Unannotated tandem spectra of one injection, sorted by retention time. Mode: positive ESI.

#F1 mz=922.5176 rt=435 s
mz = np.array([86.097, 125.000, 184.074, 185.077, 922.524])
int = np.array([20, 13, 100, 3, 17])

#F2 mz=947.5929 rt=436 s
mz = np.array([71.074, 86.097, 125.000, 184.074, 185.077, 947.604])
int = np.array([2, 18, 12, 100, 3, 3])

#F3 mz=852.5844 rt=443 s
mz = np.array([60.082, 86.097, 125.000, 184.074, 185.077, 852.587])
int = np.array([3, 18, 10, 100, 3, 14])

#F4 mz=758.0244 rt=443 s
mz = np.array([60.082, 86.097, 125.000, 184.073])
int = np.array([4, 19, 11, 100])

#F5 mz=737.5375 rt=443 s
mz = np.array([60.082, 86.097, 125.000, 184.074, 185.077, 280.263, 554.470, 555.473])
int = np.array([3, 13, 8, 100, 3, 2, 12, 3])

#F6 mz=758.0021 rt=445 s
mz = np.array([60.082, 86.097, 125.000, 184.073])
int = np.array([3, 15, 8, 100])

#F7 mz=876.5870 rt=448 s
mz = np.array([86.097, 125.000, 184.074, 185.077, 876.581])
int = np.array([19, 10, 100, 5, 9])

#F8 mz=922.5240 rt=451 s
mz = np.array([86.097, 125.000, 184.074, 185.077, 922.526])
int = np.array([19, 11, 100, 3, 19])

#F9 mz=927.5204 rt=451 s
mz = np.array([71.074, 73.048, 86.097, 87.100, 91.058, 125.000, 184.073, 185.077, 285.010, 927.521])
int = np.array([3, 3, 22, 2, 3, 12, 100, 12, 2, 9])

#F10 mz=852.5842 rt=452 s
mz = np.array([60.081, 86.097, 125.000, 146.982, 184.074, 185.077, 852.590])
int = np.array([3, 19, 9, 2, 100, 3, 12])

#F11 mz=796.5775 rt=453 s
mz = np.array([60.082, 71.074, 86.097, 125.000, 146.982, 162.956, 184.074, 185.077, 784.591, 785.586])
int = np.array([3, 2, 24, 10, 5, 2, 100, 5, 3, 2])

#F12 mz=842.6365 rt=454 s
mz = np.array([60.082, 86.097, 125.000, 184.074, 185.077, 784.586, 785.588])
int = np.array([3, 15, 8, 100, 3, 18, 6])

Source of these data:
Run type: pooled QC
Dataset: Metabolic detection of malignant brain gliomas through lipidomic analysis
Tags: Malignant brain gliomas, Lipidomics
